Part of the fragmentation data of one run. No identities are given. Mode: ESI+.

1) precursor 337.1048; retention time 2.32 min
<mz>115.979 147.052 177.055 193.046 207.064 223.085 242.068 274.067 287.048 289.076 294.922 299.046 305.092 337.106</mz>
<RelativeIntensity>5 7 10 5 15 6 9 8 5 5 7 5 5 100</RelativeIntensity>

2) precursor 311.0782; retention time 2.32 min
<mz>111.043 119.046 151.039 175.035 191.024 193.114 207.066 227.019 232.040 237.030 266.073 291.162 294.916 295.098</mz>
<RelativeIntensity>14 15 100 40 15 19 95 16 14 26 13 13 26 13</RelativeIntensity>

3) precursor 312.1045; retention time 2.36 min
<mz>134.992 149.057 158.996 167.070 177.007 177.051 179.073 237.024 240.083 252.077 261.088 282.087 303.100 312.104</mz>
<RelativeIntensity>7 17 10 39 15 9 8 11 25 9 24 11 14 100</RelativeIntensity>

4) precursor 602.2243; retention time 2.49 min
<mz>175.039 177.050 189.077 190.088 207.061 234.114 235.116 345.245 396.171 397.164 581.214 599.210 600.216 602.222</mz>
<RelativeIntensity>8 7 7 15 7 100 19 5 12 10 8 8 9 86</RelativeIntensity>

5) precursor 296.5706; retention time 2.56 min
<mz>110.976 119.048 151.073 175.036 189.096 200.036 202.991 207.066 222.044 237.031 276.054 278.059 285.048 294.877</mz>
<RelativeIntensity>15 19 14 45 13 15 13 100 14 14 48 14 14 15</RelativeIntensity>

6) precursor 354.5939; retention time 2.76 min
<mz>143.001 153.017 161.010 177.053 245.052 269.028 303.087 304.090 325.074 333.070 334.082 337.107 343.085 349.060</mz>
<RelativeIntensity>8 27 11 18 9 9 53 10 49 13 44 9 100 10</RelativeIntensity>

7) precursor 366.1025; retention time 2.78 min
<mz>153.018 154.021 177.055 201.003 203.021 207.065 219.018 237.028 269.033 303.087 304.088 325.076 334.081 343.087</mz>
<RelativeIntensity>54 9 40 11 10 13 22 22 8 100 17 57 83 99</RelativeIntensity>

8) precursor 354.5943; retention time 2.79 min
<mz>153.018 158.997 177.052 199.019 201.053 219.022 238.037 262.061 301.067 303.085 325.074 334.080 335.084 343.084</mz>
<RelativeIntensity>25 7 25 8 8 9 11 8 8 42 54 50 13 100</RelativeIntensity>

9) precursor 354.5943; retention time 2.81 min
<mz>85.030 153.020 177.055 185.015 201.058 203.029 207.074 303.087 325.073 327.128 334.083 335.095 343.089 349.058</mz>
<RelativeIntensity>30 65 75 20 34 25 30 68 96 20 97 34 100 24</RelativeIntensity>

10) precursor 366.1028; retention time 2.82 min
<mz>119.049 147.046 153.018 175.038 177.054 207.065 219.017 237.025 301.067 303.086 304.090 325.078 334.082 343.086</mz>
<RelativeIntensity>5 5 28 13 13 36 8 7 12 41 5 51 65 100</RelativeIntensity>

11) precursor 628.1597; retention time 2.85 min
<mz>175.034 192.054 195.077 201.049 211.243 301.068 303.081 323.051 375.030 376.035 393.048 463.123 609.191 628.168</mz>
<RelativeIntensity>14 13 14 13 13 100 59 23 16 16 13 24 25 15</RelativeIntensity>

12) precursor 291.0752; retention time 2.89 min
<mz>121.992 140.001 158.015 176.021 186.006 201.049 204.017 211.074 222.028 240.040 250.062 251.049 261.055 265.081</mz>
<RelativeIntensity>9 23 9 17 13 19 36 12 100 10 8 8 10 24</RelativeIntensity>

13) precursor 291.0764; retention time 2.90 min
<mz>139.999 158.012 201.054 204.018 209.048 222.026 222.073 229.085 240.035 251.071 265.085 272.120 275.074 289.190</mz>
<RelativeIntensity>30 16 32 43 19 100 25 35 47 32 23 19 16 19</RelativeIntensity>

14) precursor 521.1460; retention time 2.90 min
<mz>137.060 152.030 170.040 175.039 201.053 207.066 262.061 277.090 290.057 305.078 325.106 337.108 338.108 355.116</mz>
<RelativeIntensity>33 12 16 19 24 100 15 12 25 40 14 63 18 36</RelativeIntensity>

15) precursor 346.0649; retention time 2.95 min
<mz>125.065 169.058 176.044 208.072 231.038 237.025 243.028 243.172 279.035 317.079 324.069 332.053 334.066 346.064</mz>
<RelativeIntensity>19 17 14 22 20 15 16 16 16 19 24 33 16 100</RelativeIntensity>

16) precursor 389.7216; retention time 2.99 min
<mz>86.098 130.065 159.088 207.064 212.141 254.162 336.088 340.201 354.219 354.708 369.851 375.721 376.244 389.724</mz>
<RelativeIntensity>11 9 7 9 6 10 9 10 7 10 7 12 7 100</RelativeIntensity>

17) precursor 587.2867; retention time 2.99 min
<mz>120.080 136.073 177.055 188.145 199.036 233.025 259.148 329.150 474.196 502.195 503.194 570.270 585.120 587.293</mz>
<RelativeIntensity>39 16 25 19 13 14 14 14 16 41 22 20 61 100</RelativeIntensity>

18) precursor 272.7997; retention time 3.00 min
<mz>130.065 170.849 170.874 174.047 181.060 189.074 215.075 229.087 234.954 236.978 256.119 261.052 271.156 272.802</mz>
<RelativeIntensity>86 9 10 9 8 8 12 24 16 8 9 8 10 100</RelativeIntensity>

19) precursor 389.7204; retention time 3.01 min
<mz>86.096 119.051 179.080 181.049 207.066 237.137 254.160 340.207 351.216 354.074 375.722 376.228 387.379 389.722</mz>
<RelativeIntensity>11 12 10 11 11 10 23 12 12 10 12 12 10 100</RelativeIntensity>

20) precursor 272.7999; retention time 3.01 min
<mz>130.064 153.022 185.046 202.083 218.015 222.155 234.954 235.784 241.118 244.097 252.962 265.131 271.276 272.799</mz>
<RelativeIntensity>27 9 11 25 9 10 17 10 12 11 22 16 10 100</RelativeIntensity>

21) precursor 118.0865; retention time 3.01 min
<mz>117.006 117.030 118.088 118.158</mz>
<RelativeIntensity>12 7 100 5</RelativeIntensity>

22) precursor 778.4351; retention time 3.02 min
<mz>194.132 212.136 334.184 371.115 383.213 480.232 492.279 582.344 662.376 666.368 750.358 750.438 761.415 778.436</mz>
<RelativeIntensity>2 2 1 1 1 3 1 1 2 1 1 3 1 100</RelativeIntensity>

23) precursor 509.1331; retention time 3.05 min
<mz>127.039 147.041 151.039 177.004 191.081 203.083 207.064 219.014 281.086 307.125 377.057 473.210 494.177 509.133</mz>
<RelativeIntensity>23 28 17 29 18 17 100 18 17 31 30 22 77 84</RelativeIntensity>

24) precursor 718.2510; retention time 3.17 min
<mz>137.062 151.037 163.072 177.055 181.050 191.072 209.080 210.082 263.095 297.113 330.101 355.119 387.145 388.138</mz>
<RelativeIntensity>21 20 12 17 20 60 100 13 8 7 8 14 93 8</RelativeIntensity>

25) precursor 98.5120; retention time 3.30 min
<mz>96.010 96.512 98.512</mz>
<RelativeIntensity>35 11 100</RelativeIntensity>

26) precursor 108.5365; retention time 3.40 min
<mz>85.987 87.007 87.506 98.018 98.513</mz>
<RelativeIntensity>10 15 12 13 100</RelativeIntensity>

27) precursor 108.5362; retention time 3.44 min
<mz>78.000 86.010 87.006 88.119 96.008 98.019</mz>
<RelativeIntensity>84 71 80 64 100 29</RelativeIntensity>

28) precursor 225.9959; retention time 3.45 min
<mz>119.060 156.975 159.045 160.980 174.070 175.035 180.012 184.965 185.099 187.037 193.949 199.964 201.095 214.067</mz>
<RelativeIntensity>51 66 85 53 41 62 54 100 37 50 56 40 56 68</RelativeIntensity>

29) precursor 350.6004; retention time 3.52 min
<mz>116.988 177.007 207.041 266.082 272.065 281.073 287.069 290.064 292.080 293.075 297.109 315.084 325.114 349.063</mz>
<RelativeIntensity>27 15 15 16 72 19 15 18 17 15 19 100 29 30</RelativeIntensity>

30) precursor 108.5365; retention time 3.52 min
<mz>80.074 82.990 96.008 99.013 104.995</mz>
<RelativeIntensity>71 63 32 100 45</RelativeIntensity>

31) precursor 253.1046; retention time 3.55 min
<mz>94.038 123.042 137.055 163.076 164.084 179.066 206.968 214.062 217.943 222.120 236.936 239.931 242.060 253.104</mz>
<RelativeIntensity>12 79 21 12 12 39 9 13 10 11 11 11 13 100</RelativeIntensity>

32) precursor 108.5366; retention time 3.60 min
<mz>87.006 96.010 97.514 97.718 98.511 106.536</mz>
<RelativeIntensity>10 63 13 5 100 13</RelativeIntensity>

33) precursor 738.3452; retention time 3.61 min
<mz>175.037 207.065 337.100 377.658 378.661 618.194 628.193 692.330 735.282 735.344 735.845 736.259 736.349 738.343</mz>
<RelativeIntensity>4 14 11 16 7 5 4 4 5 6 7 4 10 100</RelativeIntensity>

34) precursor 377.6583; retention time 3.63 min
<mz>126.084 177.177 184.068 201.967 271.110 342.104 347.205 347.662 353.652 354.654 368.651 368.886 371.165 377.657</mz>
<RelativeIntensity>9 9 8 9 12 8 8 13 14 9 33 10 14 100</RelativeIntensity>

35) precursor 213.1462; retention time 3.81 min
<mz>91.043 106.963 125.988 127.992 133.978 134.946 135.106 143.975 143.994 162.007 168.031 170.041 197.016 213.146</mz>
<RelativeIntensity>4 5 10 4 13 3 5 5 14 13 3 4 5 100</RelativeIntensity>

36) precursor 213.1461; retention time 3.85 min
<mz>100.077 125.988 133.979 142.979 143.994 149.934 162.009 170.038 172.973 184.078 193.058 195.112 203.948 213.145</mz>
<RelativeIntensity>15 23 56 9 24 8 15 15 9 9 13 9 15 100</RelativeIntensity>

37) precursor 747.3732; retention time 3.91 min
<mz>368.672 374.674 383.678 384.182 384.218 384.677 609.308 704.376 720.378 722.384 723.391 732.369 733.372 747.369</mz>
<RelativeIntensity>5 10 100 41 4 8 4 8 9 19 11 19 5 47</RelativeIntensity>

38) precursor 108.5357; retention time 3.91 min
<mz>86.008 87.006 91.050 96.009</mz>
<RelativeIntensity>25 25 18 100</RelativeIntensity>

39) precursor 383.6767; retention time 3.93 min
<mz>130.064 226.102 288.143 308.012 313.135 368.670 369.172 369.688 374.671 375.170 375.668 376.675 377.192 383.678</mz>
<RelativeIntensity>2 1 1 1 2 4 2 1 9 5 1 1 1 100</RelativeIntensity>

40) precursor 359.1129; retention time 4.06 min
<mz>162.068 270.086 285.925 298.079 299.087 312.917 315.087 326.075 327.085 343.087 344.050 344.097 352.025 359.116</mz>
<RelativeIntensity>5 7 5 30 12 6 5 15 6 6 5 13 5 100</RelativeIntensity>

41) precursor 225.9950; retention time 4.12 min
<mz>106.065 153.001 159.055 175.039 184.971 185.059 186.069 193.100 193.968 200.978 201.055 201.992 213.066 214.063</mz>
<RelativeIntensity>20 21 28 38 100 20 19 32 26 21 24 24 22 33</RelativeIntensity>

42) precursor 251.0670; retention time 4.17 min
<mz>120.082 120.995 181.974 185.969 198.018 206.989 226.930 232.978 234.946 241.944 246.096 247.919 248.941 251.070</mz>
<RelativeIntensity>7 5 8 7 6 7 8 11 24 7 10 7 9 100</RelativeIntensity>

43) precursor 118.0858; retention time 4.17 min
<mz>96.997 118.086</mz>
<RelativeIntensity>5 100</RelativeIntensity>

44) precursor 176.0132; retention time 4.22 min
<mz>95.085 97.971 125.006 133.032 135.921 138.952 139.001 152.033 163.098 167.018 170.032</mz>
<RelativeIntensity>27 21 100 43 29 19 32 40 65 32 73</RelativeIntensity>

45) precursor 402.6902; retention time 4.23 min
<mz>121.080 130.065 174.086 282.072 307.167 331.152 339.159 353.157 358.658 360.692 388.697 390.933 398.172 402.689</mz>
<RelativeIntensity>2 17 2 2 2 5 5 2 2 2 2 2 3 100</RelativeIntensity>

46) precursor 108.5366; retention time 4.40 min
<mz>87.005 96.010 97.548 98.513 104.019 105.811</mz>
<RelativeIntensity>26 38 7 100 10 5</RelativeIntensity>

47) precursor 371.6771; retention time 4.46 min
<mz>259.126 285.146 327.651 328.151 328.653 329.651 335.666 340.652 341.162 349.663 350.163 350.677 358.184 371.677</mz>
<RelativeIntensity>1 2 4 2 1 1 2 2 1 9 5 1 2 100</RelativeIntensity>

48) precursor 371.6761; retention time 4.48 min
<mz>230.119 259.092 285.145 312.140 318.136 327.160 328.149 340.655 341.157 347.019 349.671 350.167 362.656 371.677</mz>
<RelativeIntensity>5 2 3 4 3 6 4 8 6 3 10 3 4 100</RelativeIntensity>

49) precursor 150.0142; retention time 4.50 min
<mz>105.034 106.992 110.009 115.988 128.063 132.001 136.999 137.025 146.031 150.015</mz>
<RelativeIntensity>12 12 8 16 6 11 14 14 10 100</RelativeIntensity>

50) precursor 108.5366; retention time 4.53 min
<mz>87.004 96.010 98.512 104.147 104.275 104.411</mz>
<RelativeIntensity>38 33 100 7 5 6</RelativeIntensity>

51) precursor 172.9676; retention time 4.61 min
<mz>84.957 103.996 119.098 122.021 131.928 142.982 149.974 149.995 150.013 152.030 160.985 161.038 163.057 172.965</mz>
<RelativeIntensity>10 13 13 26 18 10 21 13 100 10 13 10 13 12</RelativeIntensity>

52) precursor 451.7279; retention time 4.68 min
<mz>203.954 240.074 307.031 315.716 345.953 346.171 353.180 364.875 389.698 402.106 402.207 410.872 437.727 451.727</mz>
<RelativeIntensity>3 4 4 4 4 6 6 4 6 4 8 4 4 100</RelativeIntensity>

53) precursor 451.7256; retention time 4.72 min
<mz>100.130 318.347 402.209 402.700 403.203 403.706 409.708 429.216 429.844 437.729 438.237 441.691 442.727 451.725</mz>
<RelativeIntensity>3 4 4 8 6 4 5 5 4 8 4 7 4 100</RelativeIntensity>

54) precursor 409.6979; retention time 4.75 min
<mz>130.065 170.063 325.165 338.672 339.162 345.168 345.668 352.172 362.940 374.157 386.890 388.891 396.201 409.699</mz>
<RelativeIntensity>10 2 1 2 2 2 1 1 1 2 1 4 1 100</RelativeIntensity>

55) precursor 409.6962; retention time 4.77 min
<mz>233.034 234.187 242.118 264.102 311.115 334.866 345.162 361.830 370.888 382.230 382.927 388.893 406.904 409.698</mz>
<RelativeIntensity>4 4 4 4 4 5 4 4 6 5 4 11 4 100</RelativeIntensity>

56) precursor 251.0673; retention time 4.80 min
<mz>99.046 127.008 133.972 200.938 204.087 210.954 216.035 222.925 224.946 230.925 231.927 239.982 241.117 248.066</mz>
<RelativeIntensity>69 53 91 66 88 59 72 100 75 72 75 66 59 81</RelativeIntensity>

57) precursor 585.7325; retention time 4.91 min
<mz>130.067 170.061 340.120 391.140 399.136 422.474 436.150 444.875 480.683 482.925 565.231 567.259 577.217 585.733</mz>
<RelativeIntensity>12 4 5 6 3 4 5 4 3 3 3 3 4 100</RelativeIntensity>

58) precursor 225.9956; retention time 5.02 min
<mz>90.978 128.965 147.041 156.976 166.136 175.000 175.041 181.948 184.969 185.068 207.989 213.056 220.017 225.995</mz>
<RelativeIntensity>26 19 26 33 20 36 100 21 39 30 24 17 24 35</RelativeIntensity>

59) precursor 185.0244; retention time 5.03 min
<mz>125.988 133.979 142.980 144.002 152.034 161.036 162.038 164.074 170.039 170.968 172.971 175.989 179.052 181.019</mz>
<RelativeIntensity>51 64 100 33 92 91 36 37 37 40 39 47 43 43</RelativeIntensity>

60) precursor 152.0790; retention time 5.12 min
<mz>99.998 118.034 125.014 128.027 129.060 132.040 137.000 138.066 143.068 146.031 150.074 152.078</mz>
<RelativeIntensity>40 36 35 39 32 33 39 100 43 24 81 96</RelativeIntensity>

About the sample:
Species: Citrus sinensis
Mass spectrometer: maXis 4G
Preparation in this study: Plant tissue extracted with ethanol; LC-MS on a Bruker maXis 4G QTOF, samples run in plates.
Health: Survivor
Material: Budwood
Strain: Parson Brown
Genotype: rootstock: Sour Orange
Hlb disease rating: 1.5
Dataset: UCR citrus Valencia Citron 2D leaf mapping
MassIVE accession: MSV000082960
